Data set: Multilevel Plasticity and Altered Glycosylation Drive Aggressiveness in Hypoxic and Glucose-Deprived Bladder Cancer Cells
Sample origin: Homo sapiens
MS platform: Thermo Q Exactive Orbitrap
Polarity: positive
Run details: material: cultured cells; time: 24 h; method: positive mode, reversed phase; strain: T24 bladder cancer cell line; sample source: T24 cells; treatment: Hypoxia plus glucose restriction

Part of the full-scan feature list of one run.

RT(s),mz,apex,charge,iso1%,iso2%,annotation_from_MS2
13,79.0219,2.1e6,-,-,-,
14,163.0389,5.1e6,-,-,-,
15,98.5126,4.6e6,-,-,-,
31,90.5265,2.6e6,-,-,-,
32,141.9586,1.2e7,-,-,-,
32,120.0238,8.1e6,-,-,-,
32,128.9509,5.1e6,-,-,-,
32,102.0135,4.3e6,-,-,-,
32,112.9672,2.7e6,1,5,-,
33,171.9929,2.6e6,-,-,-,
33,293.1188,7.0e5,-,-,-,
35,125.9864,4.4e6,-,-,-,
35,89.5074,2.4e6,-,-,-,
35,85.0893,2.0e6,-,-,-,
35,93.6025,2.0e6,-,-,-,
35,102.1156,1.4e6,-,-,-,
35,303.1476,6.9e5,-,-,-,
36,129.1388,1.0e7,1,7,-,C7H17N2+
36,112.1124,9.3e6,1,7,-,
36,84.0814,3.9e6,-,-,-,
37,146.1652,3.1e7,1,0,-,spermidine; C7H19N3 [M+H]+
37,136.0216,2.2e7,-,-,-,
37,147.1623,4.0e5,-,-,-,
37,83.0378,3.9e5,-,-,-,
38,82.5378,7.8e6,-,-,-,
38,147.1685,2.4e6,1,4,-,
40,110.0091,9.2e6,1,3,14,
40,128.0195,7.0e6,1,3,16,
40,151.0353,5.6e6,1,5,15,
40,123.0406,5.1e6,1,4,14,
40,73.5326,2.9e6,-,-,-,
40,100.0249,2.2e6,-,-,-,
40,82.0145,2.0e6,-,-,-,
40,94.0457,2.0e6,-,-,-,
40,149.9528,1.6e6,-,-,-,
40,111.0099,1.2e6,-,-,-,
40,83.5365,1.1e6,-,-,-,
40,83.0383,1.0e6,-,-,-,
40,151.9497,9.4e5,-,-,-,
40,129.0203,9.4e5,-,-,-,
40,244.9467,9.3e5,-,-,-,
40,255.9387,7.5e5,1,17,-,
40,152.0360,6.8e5,-,-,-,
40,124.0414,6.1e5,-,-,-,
40,153.9485,6.0e5,-,-,-,
40,229.0989,5.9e5,3,21,-,
40,241.9995,5.8e5,-,-,-,
40,343.1445,5.7e5,2,32,-,
40,72.0815,5.2e5,-,-,-,
40,84.0120,5.1e5,-,-,-,
40,239.9665,4.6e5,-,-,-,
40,102.0224,4.5e5,-,-,-,
40,190.9793,4.4e5,-,-,-,
40,124.0246,4.3e5,-,-,-,
40,142.0350,4.1e5,-,-,-,
40,223.9890,4.1e5,-,-,-,
40,301.1131,4.1e5,-,-,-,
40,215.9934,4.0e5,-,-,-,
40,201.0609,4.0e5,-,-,-,
40,74.5313,3.9e5,-,-,-,
40,83.0153,3.5e5,-,-,-,
40,101.0257,3.4e5,-,-,-,
41,188.1758,3.3e6,1,10,-,N1-Acetylspermidine; C9H21N3O [M+H]+
42,147.1128,3.1e6,-,-,-,C6H15N2O2+
42,130.0864,2.4e6,-,-,-,
42,305.1479,3.7e5,-,-,-,
44,203.2231,2.4e7,1,11,-,Spermine; C10H26N4 [M+H]+
44,265.1446,2.3e6,-,-,-,
44,175.1190,1.8e6,-,-,-,Arginine; C6H14N4O2 [M+H]+
44,267.1428,9.9e5,-,-,-,
44,272.9440,7.3e5,-,-,-,
44,304.8939,6.2e5,-,-,-,
45,226.9514,1.1e7,-,-,-,
45,301.1408,3.0e6,1,17,-,
45,155.0678,2.7e6,1,7,-,
45,217.0471,2.2e6,1,10,-,
45,241.0681,9.6e5,-,-,-,
45,136.0734,6.8e5,-,-,-,
45,239.1616,4.6e5,-,-,-,
45,185.1149,3.6e5,-,-,-,
45,157.0835,3.5e5,-,-,-,
46,164.9205,1.4e7,-,-,-,
46,232.9078,5.2e6,-,-,-,
46,166.9163,6.8e5,-,-,-,
47,142.9386,1.2e7,-,-,-,
47,184.0734,4.9e6,-,-,-,Phosphocholine; C5H15NO4P [M]+
47,284.8696,2.6e6,-,-,-,
47,105.1107,2.3e6,-,-,-,
47,203.0526,8.9e5,-,-,-,
47,150.1125,7.2e5,-,-,-,
47,158.9125,6.9e5,-,-,-,
47,518.7608,6.6e5,-,-,-,
47,300.8436,6.0e5,-,-,-,
49,162.1124,2.4e7,1,7,1,C7H16NO3+
49,84.0814,4.7e6,-,-,-,
49,148.0604,3.9e6,1,5,-,glutamic acid; C5H9NO4 [M+H]+
49,118.0865,2.5e6,-,-,-,
49,80.0500,1.3e6,-,-,-,
49,161.0961,9.5e5,-,-,-,
49,219.1743,5.5e5,1,14,-,
49,511.4719,5.2e5,1,28,-,
49,104.1355,3.9e5,-,-,-,
50,149.0234,7.6e6,-,-,-,C8H5O3+
50,119.0858,1.9e6,-,-,-,
50,101.0602,1.5e6,1,6,-,C5H9O2+
50,73.0655,1.2e6,1,6,-,
50,121.0650,1.2e6,-,-,-,
50,109.1016,1.1e6,-,-,-,C8H13+
50,99.0809,1.0e6,1,7,-,C6H11O+
50,113.0002,9.2e5,-,-,-,
50,139.1118,9.1e5,-,-,-,
50,170.0424,8.0e5,-,-,-,
50,81.0535,6.1e5,-,-,-,
50,137.0597,5.9e5,-,-,-,
50,127.1119,4.7e5,-,-,-,
51,163.0389,6.2e6,-,-,-,
51,132.0769,5.4e6,1,4,-,
51,116.0709,4.2e6,1,6,-,C5H10NO2+
51,146.1176,4.5e5,-,-,-,
51,112.0509,4.3e5,-,-,-,
53,137.0458,5.6e6,-,-,-,
53,308.0908,4.1e6,1,12,-,
53,122.0967,3.5e6,1,9,-,C8H12N+
53,162.0761,1.7e6,-,-,-,
53,152.0567,1.1e6,-,-,-,
53,150.0549,1.0e6,-,-,-,
53,330.0727,1.0e6,-,-,-,
53,123.0555,1.0e6,-,-,-,
53,204.1231,7.8e5,-,-,-,
53,307.1134,7.3e5,-,-,-,
53,182.0812,5.8e5,-,-,-,
53,160.1332,4.3e5,-,-,-,
53,176.1282,4.0e5,-,-,-,
53,322.0766,3.9e5,-,-,-,
53,115.0757,3.5e5,-,-,-,
54,132.1020,3.5e5,-,-,-,
54,313.8697,3.5e5,-,-,-,
55,111.0921,7.1e5,1,7,-,
57,234.9470,1.1e6,1,6,-,
57,144.9821,6.3e5,-,-,-,
58,218.9747,7.2e5,-,-,-,
58,293.0977,5.2e5,1,12,-,
58,177.9482,3.7e5,-,-,-,
59,127.9795,6.5e5,-,-,-,
61,141.9586,2.0e6,-,-,-,
62,134.0394,8.4e5,-,-,-,
62,195.9588,3.8e5,-,-,-,
63,154.9902,1.4e6,-,-,-,
63,172.9564,8.7e5,-,-,-,
63,110.0204,6.9e5,-,-,-,
65,102.0343,3.9e5,-,-,-,
66,149.9404,4.6e5,-,-,-,
66,193.9301,4.0e5,-,-,-,
67,131.9299,1.0e6,-,-,-,
67,224.9389,4.3e5,-,-,-,
70,155.0678,3.7e5,-,-,-,
70,217.0471,3.5e5,-,-,-,
73,128.9509,5.4e6,1,2,-,
74,172.9771,1.3e6,-,-,-,
75,141.9586,9.4e6,1,3,-,
75,159.9691,1.9e6,1,3,-,
75,103.0394,1.7e6,1,5,-,C4H7O3+
75,140.9617,1.6e6,1,4,20,
75,107.9508,8.5e5,-,-,-,
75,133.0860,6.5e5,-,-,-,
75,128.0195,6.2e5,1,13,15,
75,146.9613,5.9e5,-,-,-,
75,79.0186,5.9e5,-,-,-,
75,139.9633,5.4e5,-,-,-,
77,84.0814,3.2e6,-,-,-,
77,162.0761,1.1e6,-,-,-,
78,137.0458,3.0e7,-,-,-,
78,308.0909,5.0e6,-,-,-,
78,123.0555,4.8e6,1,5,-,
78,182.0812,2.1e6,-,-,-,
78,152.0567,1.7e6,-,-,-,C5H6N5O+
78,136.0757,6.8e5,-,-,-,
78,159.0278,5.7e5,-,-,-,
78,174.0342,5.6e5,-,-,-,
78,165.0546,5.0e5,-,-,-,
78,136.0618,4.7e5,-,-,-,
82,159.0652,7.1e5,1,9,-,
85,158.9613,1.6e6,-,-,-,
86,130.9665,5.3e6,1,2,-,
86,125.9864,2.8e6,-,-,-,
86,102.0135,2.7e6,-,-,-,
86,148.9771,2.0e6,-,-,-,
86,81.5213,1.1e6,-,-,-,
86,70.0134,5.5e5,-,-,-,
87,132.1020,8.4e6,1,8,-,
87,86.0971,1.5e6,1,5,-,
87,163.1229,6.3e5,1,13,-,
90,128.9713,3.6e5,-,-,-,
91,130.0081,1.0e6,-,-,-,
92,84.0814,3.5e6,-,-,-,
92,125.9864,3.4e6,-,-,-,
92,102.0135,3.0e6,-,-,-,
92,110.0092,6.8e5,-,-,-,
94,201.0083,4.1e5,-,-,-,
95,150.0549,2.4e6,-,-,-,
